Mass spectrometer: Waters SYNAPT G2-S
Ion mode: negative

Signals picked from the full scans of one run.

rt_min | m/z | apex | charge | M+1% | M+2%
2.67 | 258.916 | 4.1e2 | - | - | -
2.67 | 520.852 | 4.0e2 | - | - | -
2.67 | 475.835 | 3.7e2 | - | - | -
2.67 | 261.891 | 2.2e2 | - | - | -
2.68 | 407.849 | 3.9e2 | - | - | -
2.68 | 250.963 | 3.0e2 | - | - | -
2.68 | 521.913 | 2.6e2 | - | - | -
2.68 | 482.854 | 2.5e2 | - | - | -
2.70 | 502.892 | 2.7e2 | - | - | -
2.70 | 132.927 | 2.5e2 | - | - | -
2.72 | 242.873 | 2.5e2 | - | - | -
2.72 | 323.855 | 2.2e2 | - | - | -
2.73 | 303.847 | 5.4e2 | - | - | -
2.73 | 435.854 | 4.9e2 | - | - | -
2.73 | 160.922 | 2.8e2 | - | - | -
2.75 | 398.901 | 4.7e2 | - | - | -
2.75 | 507.807 | 3.7e2 | - | - | -
2.75 | 237.871 | 3.5e2 | - | - | -
2.75 | 152.918 | 2.4e2 | - | - | -
2.75 | 358.935 | 2.4e2 | - | - | -
2.75 | 598.852 | 2.2e2 | - | - | -
2.75 | 236.870 | 2.2e2 | - | - | -
2.78 | 654.841 | 5.2e2 | - | - | -
2.78 | 428.895 | 3.8e2 | - | - | -
2.78 | 329.872 | 3.0e2 | - | - | -
2.78 | 322.865 | 2.7e2 | - | - | -
2.78 | 796.833 | 2.1e2 | - | - | -
2.80 | 722.828 | 3.9e2 | - | - | -
2.80 | 488.892 | 2.2e2 | - | - | -
2.81 | 272.882 | 6.0e2 | - | - | -
2.81 | 341.866 | 3.4e2 | - | - | -
2.81 | 379.920 | 3.3e2 | - | - | -
2.81 | 160.893 | 3.1e2 | - | - | -
2.81 | 245.877 | 2.9e2 | - | - | -
2.81 | 320.886 | 2.5e2 | - | - | -
2.81 | 496.887 | 2.3e2 | - | - | -
2.81 | 320.925 | 2.2e2 | - | - | -
2.83 | 738.799 | 3.1e2 | - | - | -
2.83 | 164.895 | 2.3e2 | - | - | -
2.83 | 408.856 | 2.1e2 | - | - | -
2.85 | 634.800 | 3.0e2 | - | - | -
2.85 | 476.847 | 3.0e2 | - | - | -
2.85 | 286.843 | 2.4e2 | - | - | -
2.85 | 644.849 | 2.4e2 | - | - | -
2.85 | 594.851 | 2.3e2 | - | - | -
2.87 | 340.867 | 4.7e2 | - | - | -
2.87 | 290.888 | 4.3e2 | - | - | -
2.87 | 550.836 | 3.3e2 | - | - | -
2.87 | 519.872 | 2.3e2 | - | - | -
2.87 | 491.803 | 2.2e2 | - | - | -
2.87 | 104.954 | 2.1e2 | - | - | -
2.88 | 718.854 | 2.9e2 | - | - | -
2.88 | 610.804 | 2.7e2 | - | - | -
2.88 | 576.864 | 2.3e2 | - | - | -
2.88 | 385.935 | 2.1e2 | - | - | -
2.90 | 465.848 | 2.4e2 | - | - | -
2.92 | 497.815 | 2.7e2 | - | - | -
2.92 | 548.838 | 2.5e2 | - | - | -
2.92 | 616.822 | 2.4e2 | - | - | -
2.93 | 283.265 | 7.8e2 | 1 | 25 | -
2.93 | 118.966 | 2.2e2 | - | - | -
2.96 | 151.923 | 3.7e2 | - | - | -
2.96 | 352.918 | 3.5e2 | - | - | -
2.96 | 316.886 | 2.2e2 | - | - | -
2.96 | 806.779 | 2.1e2 | - | - | -
2.98 | 262.891 | 2.4e2 | - | - | -
2.98 | 452.877 | 2.4e2 | - | - | -
2.98 | 399.836 | 2.2e2 | - | - | -
2.98 | 230.956 | 2.2e2 | - | - | -
2.98 | 864.821 | 2.1e2 | - | - | -
3.00 | 489.800 | 3.9e2 | - | - | -
3.00 | 670.814 | 3.1e2 | - | - | -
3.00 | 292.985 | 2.8e2 | - | - | -
3.00 | 225.870 | 2.2e2 | - | - | -
3.00 | 162.956 | 2.2e2 | - | - | -
3.01 | 376.876 | 2.9e2 | - | - | -
3.01 | 322.864 | 2.4e2 | - | - | -
3.01 | 578.874 | 2.1e2 | - | - | -
3.05 | 244.884 | 5.5e2 | - | - | -
3.07 | 366.931 | 4.1e2 | - | - | -
3.07 | 650.866 | 3.8e2 | - | - | -
3.07 | 384.873 | 3.4e2 | - | - | -
3.07 | 262.853 | 3.1e2 | - | - | -
3.07 | 150.938 | 2.9e2 | - | - | -
3.07 | 239.870 | 2.3e2 | - | - | -
3.07 | 596.812 | 2.1e2 | - | - | -
3.08 | 290.948 | 5.2e2 | - | - | -
3.08 | 510.876 | 2.3e2 | - | - | -
3.08 | 178.051 | 2.1e2 | - | - | -
3.10 | 385.872 | 2.6e2 | - | - | -
3.10 | 365.887 | 2.5e2 | - | - | -
3.12 | 210.904 | 2.9e2 | - | - | -
3.12 | 242.872 | 2.5e2 | - | - | -
3.12 | 210.949 | 2.4e2 | - | - | -
3.12 | 536.842 | 2.1e2 | - | - | -
3.12 | 492.806 | 2.0e2 | - | - | -
3.15 | 261.889 | 2.8e2 | - | - | -
3.15 | 379.853 | 2.5e2 | - | - | -
3.15 | 245.877 | 2.1e2 | - | - | -
3.15 | 323.222 | 2.0e2 | - | - | -
3.16 | 240.929 | 3.6e2 | - | - | -
3.16 | 322.858 | 2.8e2 | - | - | -
3.16 | 576.862 | 2.2e2 | - | - | -
3.16 | 181.976 | 2.0e2 | - | - | -
3.18 | 154.947 | 7.5e2 | - | - | -
3.18 | 528.858 | 3.8e2 | - | - | -
3.18 | 308.098 | 3.6e2 | - | - | -
3.18 | 245.895 | 2.5e2 | - | - | -
3.20 | 728.847 | 2.8e2 | - | - | -
3.20 | 570.891 | 2.6e2 | - | - | -
3.20 | 880.782 | 2.5e2 | - | - | -
3.20 | 246.920 | 2.5e2 | - | - | -
3.20 | 686.820 | 2.2e2 | - | - | -
3.20 | 612.812 | 2.2e2 | - | - | -
3.21 | 634.792 | 3.3e2 | - | - | -
3.21 | 664.832 | 2.5e2 | - | - | -
3.21 | 420.904 | 2.3e2 | - | - | -
3.21 | 344.936 | 2.0e2 | - | - | -
3.21 | 624.839 | 2.0e2 | - | - | -
3.23 | 366.928 | 6.5e2 | - | - | -
3.23 | 602.828 | 4.8e2 | - | - | -
3.23 | 444.892 | 2.5e2 | - | - | -
3.23 | 597.777 | 2.2e2 | - | - | -
3.25 | 502.902 | 4.0e2 | - | - | -
3.25 | 665.763 | 2.9e2 | - | - | -
3.25 | 610.809 | 2.1e2 | - | - | -
3.25 | 212.980 | 2.0e2 | - | - | -
3.27 | 322.909 | 3.9e2 | - | - | -
3.27 | 460.872 | 3.3e2 | - | - | -
3.27 | 244.879 | 3.1e2 | - | - | -
3.27 | 417.844 | 2.8e2 | - | - | -
3.27 | 491.800 | 2.5e2 | - | - | -
3.27 | 176.961 | 2.1e2 | - | - | -
3.28 | 550.835 | 3.3e2 | - | - | -
3.28 | 308.893 | 3.3e2 | - | - | -
3.28 | 227.884 | 2.8e2 | - | - | -
3.30 | 421.810 | 4.1e2 | - | - | -
3.30 | 550.841 | 3.7e2 | - | - | -
3.30 | 352.919 | 2.8e2 | - | - | -
3.30 | 488.894 | 2.2e2 | - | - | -
3.30 | 702.786 | 2.1e2 | - | - | -
3.30 | 451.883 | 2.0e2 | - | - | -
3.33 | 508.874 | 3.6e2 | - | - | -
3.33 | 533.834 | 2.3e2 | - | - | -
3.35 | 330.914 | 5.3e2 | - | - | -
3.35 | 475.836 | 3.5e2 | - | - | -
3.35 | 237.870 | 3.5e2 | - | - | -
3.35 | 447.840 | 2.1e2 | - | - | -
3.35 | 604.870 | 2.1e2 | - | - | -
3.35 | 286.844 | 2.0e2 | - | - | -
3.36 | 465.847 | 3.3e2 | - | - | -
3.36 | 822.790 | 2.3e2 | - | - | -
3.36 | 596.815 | 2.2e2 | - | - | -
3.38 | 618.827 | 3.7e2 | - | - | -
3.38 | 544.826 | 2.4e2 | - | - | -
3.38 | 468.896 | 2.1e2 | - | - | -
3.40 | 566.812 | 3.9e2 | - | - | -
3.40 | 602.863 | 3.2e2 | - | - | -
3.40 | 156.895 | 2.9e2 | - | - | -
3.40 | 460.837 | 2.4e2 | - | - | -
3.40 | 490.803 | 2.0e2 | - | - | -
3.40 | 754.796 | 2.0e2 | - | - | -
3.41 | 317.880 | 3.2e2 | - | - | -
3.41 | 482.854 | 3.0e2 | - | - | -
3.41 | 536.881 | 2.5e2 | - | - | -
3.41 | 556.858 | 2.2e2 | - | - | -
3.41 | 194.939 | 2.1e2 | - | - | -
3.41 | 452.863 | 2.1e2 | - | - | -
3.43 | 372.901 | 2.6e2 | - | - | -
3.43 | 557.790 | 2.5e2 | - | - | -
3.45 | 428.899 | 4.9e2 | - | - | -
3.45 | 180.912 | 3.6e2 | - | - | -
3.45 | 728.847 | 3.4e2 | - | - | -
3.45 | 594.850 | 2.5e2 | - | - | -
3.45 | 520.870 | 2.4e2 | - | - | -
3.45 | 399.832 | 2.2e2 | - | - | -
3.45 | 241.884 | 2.1e2 | - | - | -
3.47 | 420.907 | 2.2e2 | - | - | -
3.48 | 786.740 | 3.0e2 | - | - | -
3.48 | 476.835 | 2.7e2 | - | - | -
3.48 | 420.902 | 2.3e2 | - | - | -
3.51 | 602.825 | 4.6e2 | - | - | -
3.53 | 195.909 | 2.8e2 | - | - | -
3.53 | 360.974 | 2.6e2 | - | - | -
3.53 | 176.960 | 2.4e2 | - | - | -
3.55 | 407.845 | 2.6e2 | - | - | -
3.55 | 680.791 | 2.5e2 | - | - | -
3.55 | 376.905 | 2.5e2 | - | - | -
3.55 | 533.829 | 2.0e2 | - | - | -
3.56 | 168.989 | 8.2e2 | - | - | -
3.56 | 398.900 | 5.5e2 | - | - | -
3.56 | 317.951 | 5.1e2 | - | - | -
3.56 | 234.871 | 3.9e2 | - | - | -
3.56 | 494.908 | 3.0e2 | - | - | -
3.58 | 466.888 | 5.4e2 | - | - | -
3.58 | 650.868 | 5.0e2 | - | - | -
3.58 | 634.801 | 2.8e2 | - | - | -
3.58 | 624.847 | 2.7e2 | - | - | -
3.60 | 512.852 | 4.5e2 | - | - | -
3.60 | 390.888 | 3.2e2 | - | - | -
3.60 | 116.929 | 2.8e2 | - | - | -
3.60 | 510.883 | 2.3e2 | - | - | -
3.61 | 543.822 | 2.5e2 | - | - | -
3.61 | 598.851 | 2.1e2 | - | - | -
3.63 | 258.915 | 3.0e2 | - | - | -
3.63 | 160.923 | 2.8e2 | - | - | -
3.63 | 526.860 | 2.8e2 | - | - | -
3.63 | 597.779 | 2.4e2 | - | - | -
3.63 | 626.872 | 2.1e2 | - | - | -
3.65 | 208.961 | 3.9e2 | - | - | -
3.65 | 460.874 | 3.3e2 | - | - | -
3.65 | 329.871 | 3.1e2 | - | - | -
3.65 | 790.816 | 3.0e2 | - | - | -
3.65 | 262.927 | 2.5e2 | - | - | -
3.67 | 426.922 | 4.5e2 | - | - | -
3.67 | 240.871 | 3.9e2 | - | - | -
3.67 | 722.829 | 3.3e2 | - | - | -
3.67 | 376.901 | 3.1e2 | - | - | -
3.67 | 451.884 | 2.7e2 | - | - | -
3.67 | 526.866 | 2.6e2 | - | - | -
3.67 | 482.851 | 2.4e2 | - | - | -
3.67 | 365.888 | 2.2e2 | - | - | -
3.69 | 618.825 | 3.2e2 | - | - | -
3.69 | 240.929 | 2.6e2 | - | - | -
3.69 | 322.865 | 2.3e2 | - | - | -
3.69 | 533.837 | 2.1e2 | - | - | -
3.71 | 382.898 | 8.7e2 | - | - | -
3.71 | 434.906 | 2.7e2 | - | - | -
3.71 | 104.954 | 2.4e2 | - | - | -
3.71 | 796.834 | 2.3e2 | - | - | -
3.71 | 132.928 | 2.2e2 | - | - | -
3.71 | 578.867 | 2.2e2 | - | - | -
3.73 | 167.918 | 3.4e2 | - | - | -
3.73 | 566.813 | 2.4e2 | - | - | -
3.73 | 250.965 | 2.3e2 | - | - | -
3.75 | 239.903 | 7.3e2 | - | - | -
3.75 | 322.901 | 6.1e2 | - | - | -
3.75 | 341.866 | 3.1e2 | - | - | -
3.75 | 702.783 | 2.8e2 | - | - | -
3.75 | 670.815 | 2.8e2 | - | - | -
3.75 | 497.817 | 2.7e2 | - | - | -
3.75 | 510.880 | 2.4e2 | - | - | -
3.75 | 292.893 | 2.4e2 | - | - | -
3.76 | 284.268 | 2.9e2 | - | - | -
3.78 | 738.797 | 2.4e2 | - | - | -
3.80 | 390.893 | 4.4e2 | - | - | -
3.80 | 565.806 | 2.5e2 | - | - | -
3.80 | 227.885 | 2.2e2 | - | - | -
3.81 | 417.841 | 3.8e2 | - | - | -
3.81 | 145.931 | 3.2e2 | - | - | -
3.81 | 291.884 | 2.2e2 | - | - | -
3.83 | 718.855 | 3.2e2 | - | - | -
3.83 | 716.811 | 2.3e2 | - | - | -
3.85 | 279.233 | 3.8e2 | - | - | -
3.85 | 308.890 | 3.6e2 | - | - | -
3.85 | 376.879 | 3.5e2 | - | - | -
3.85 | 374.909 | 3.0e2 | - | - | -
3.85 | 324.897 | 2.8e2 | - | - | -
3.85 | 792.856 | 2.5e2 | - | - | -
3.85 | 216.943 | 2.2e2 | - | - | -
3.88 | 529.788 | 4.0e2 | - | - | -
3.88 | 496.887 | 2.2e2 | - | - | -
3.89 | 494.910 | 3.1e2 | - | - | -
3.89 | 274.885 | 2.9e2 | - | - | -
3.89 | 534.882 | 2.5e2 | - | - | -
3.91 | 195.912 | 4.2e2 | - | - | -
3.91 | 308.101 | 2.6e2 | - | - | -
3.91 | 384.875 | 2.0e2 | - | - | -
3.93 | 502.901 | 5.8e2 | - | - | -
3.95 | 434.915 | 5.4e2 | - | - | -
3.95 | 385.938 | 5.1e2 | - | - | -
3.95 | 256.910 | 3.9e2 | - | - | -
3.95 | 379.921 | 3.4e2 | - | - | -
3.95 | 254.926 | 3.0e2 | - | - | -
3.95 | 461.802 | 2.1e2 | - | - | -
3.96 | 368.890 | 3.1e2 | - | - | -
3.96 | 284.268 | 2.6e2 | - | - | -
3.96 | 132.928 | 2.3e2 | - | - | -
3.96 | 452.863 | 2.3e2 | - | - | -
3.98 | 524.886 | 8.3e2 | - | - | -
3.98 | 528.863 | 2.5e2 | - | - | -
3.98 | 644.852 | 2.0e2 | - | - | -
4.00 | 558.885 | 2.8e2 | - | - | -
4.00 | 482.854 | 2.1e2 | - | - | -
4.01 | 460.839 | 2.7e2 | - | - | -
4.01 | 670.848 | 2.4e2 | - | - | -
4.03 | 290.887 | 2.9e2 | - | - | -
4.03 | 664.834 | 2.8e2 | - | - | -
4.03 | 542.824 | 2.2e2 | - | - | -
4.03 | 468.895 | 2.1e2 | - | - | -
4.06 | 458.877 | 3.4e2 | - | - | -
4.06 | 618.820 | 2.3e2 | - | - | -
4.08 | 240.929 | 3.3e2 | - | - | -
4.08 | 385.870 | 2.9e2 | - | - | -
4.08 | 210.951 | 2.2e2 | - | - | -
4.08 | 528.821 | 2.1e2 | - | - | -
4.10 | 456.899 | 7.3e2 | - | - | -
4.10 | 292.048 | 5.9e2 | - | - | -
4.10 | 149.987 | 4.4e2 | - | - | -
4.10 | 475.834 | 3.2e2 | - | - | -
4.10 | 349.852 | 2.8e2 | - | - | -
4.10 | 162.956 | 2.6e2 | - | - | -
4.10 | 194.940 | 2.3e2 | - | - | -
4.10 | 365.888 | 2.1e2 | - | - | -
4.11 | 300.902 | 3.4e2 | - | - | -
4.13 | 586.857 | 1.0e3 | - | - | -
4.13 | 580.840 | 4.7e2 | - | - | -
4.13 | 528.857 | 4.2e2 | - | - | -
4.13 | 317.881 | 3.4e2 | - | - | -
4.13 | 589.901 | 2.5e2 | - | - | -
4.13 | 354.897 | 2.1e2 | - | - | -
4.15 | 660.860 | 4.1e2 | - | - | -
4.15 | 476.840 | 2.9e2 | - | - | -
4.15 | 170.944 | 2.5e2 | - | - | -
4.15 | 716.819 | 2.4e2 | - | - | -
4.15 | 602.861 | 2.3e2 | - | - | -
4.15 | 494.909 | 2.2e2 | - | - | -
4.16 | 178.933 | 6.8e2 | - | - | -
4.16 | 232.924 | 5.9e2 | - | - | -
4.16 | 317.951 | 5.7e2 | - | - | -
4.16 | 324.897 | 3.1e2 | - | - | -
4.16 | 390.890 | 2.8e2 | - | - | -
4.16 | 308.894 | 2.7e2 | - | - | -
4.16 | 624.844 | 2.5e2 | - | - | -
4.16 | 292.986 | 2.5e2 | - | - | -
4.16 | 566.816 | 2.4e2 | - | - | -
4.18 | 164.896 | 3.2e2 | - | - | -
4.18 | 430.842 | 2.7e2 | - | - | -
4.18 | 297.900 | 2.6e2 | - | - | -
4.20 | 398.905 | 3.3e2 | - | - | -
4.20 | 317.879 | 3.1e2 | - | - | -
4.20 | 565.805 | 3.1e2 | - | - | -
4.20 | 86.976 | 2.9e2 | - | - | -
4.20 | 489.801 | 2.8e2 | - | - | -
4.20 | 376.903 | 2.7e2 | - | - | -
4.20 | 245.894 | 2.5e2 | - | - | -
4.20 | 358.874 | 2.4e2 | - | - | -
4.20 | 292.891 | 2.2e2 | - | - | -
4.22 | 670.804 | 2.8e2 | - | - | -
4.22 | 237.871 | 2.1e2 | - | - | -
4.22 | 596.811 | 2.0e2 | - | - | -
4.24 | 238.870 | 3.0e2 | - | - | -
4.24 | 214.913 | 2.7e2 | - | - | -
4.24 | 234.872 | 2.4e2 | - | - | -
4.24 | 738.801 | 2.4e2 | - | - | -
4.24 | 806.782 | 2.3e2 | - | - | -
4.26 | 392.885 | 4.9e2 | - | - | -
4.26 | 322.861 | 4.1e2 | - | - | -
4.26 | 244.880 | 2.9e2 | - | - | -
4.26 | 648.827 | 2.9e2 | - | - | -
4.28 | 397.859 | 4.7e2 | - | - | -
4.28 | 508.875 | 4.3e2 | - | - | -
4.28 | 308.098 | 3.9e2 | - | - | -
4.28 | 245.878 | 3.0e2 | - | - | -
4.28 | 151.923 | 2.7e2 | - | - | -
4.28 | 390.897 | 2.2e2 | - | - | -
4.28 | 533.835 | 2.0e2 | - | - | -
4.30 | 292.926 | 9.1e2 | - | - | -
4.30 | 368.890 | 4.1e2 | - | - | -
4.30 | 104.954 | 2.5e2 | - | - | -
4.30 | 822.791 | 2.5e2 | - | - | -
4.30 | 148.956 | 2.4e2 | - | - | -
4.30 | 372.903 | 2.3e2 | - | - | -
4.30 | 702.785 | 2.3e2 | - | - | -
4.31 | 434.917 | 4.0e2 | - | - | -
4.31 | 385.937 | 3.7e2 | - | - | -
4.31 | 692.830 | 2.1e2 | - | - | -
4.33 | 376.885 | 2.1e2 | - | - | -
4.35 | 224.938 | 1.1e3 | - | - | -
4.35 | 213.964 | 8.8e2 | - | - | -
4.35 | 442.893 | 3.6e2 | - | - | -
4.35 | 488.894 | 3.1e2 | - | - | -
4.35 | 261.890 | 2.8e2 | - | - | -
4.35 | 528.822 | 2.4e2 | - | - | -
4.35 | 324.863 | 2.3e2 | - | - | -
4.36 | 244.888 | 6.4e2 | - | - | -
4.36 | 592.874 | 6.1e2 | - | - | -
4.36 | 388.912 | 3.3e2 | - | - | -
4.36 | 475.837 | 3.1e2 | - | - | -
4.36 | 246.921 | 2.7e2 | - | - | -
4.36 | 496.889 | 2.6e2 | - | - | -
4.36 | 323.221 | 2.2e2 | - | - | -
4.38 | 290.888 | 3.0e2 | - | - | -
4.40 | 308.890 | 2.8e2 | - | - | -
4.40 | 225.000 | 2.7e2 | - | - | -
4.43 | 362.852 | 2.4e2 | - | - | -
4.43 | 526.869 | 2.3e2 | - | - | -
4.43 | 452.863 | 2.3e2 | - | - | -
4.43 | 452.880 | 2.3e2 | - | - | -
4.43 | 230.955 | 2.2e2 | - | - | -
4.43 | 716.802 | 2.2e2 | - | - | -
4.43 | 226.967 | 2.2e2 | - | - | -
4.44 | 654.843 | 6.7e2 | - | - | -
4.44 | 308.098 | 4.5e2 | - | - | -
4.44 | 258.916 | 3.1e2 | - | - | -
4.44 | 238.872 | 2.4e2 | - | - | -
4.44 | 392.850 | 2.0e2 | - | - | -
4.46 | 322.908 | 3.6e2 | - | - | -
4.48 | 340.870 | 4.0e2 | - | - | -
4.48 | 497.820 | 3.5e2 | - | - | -
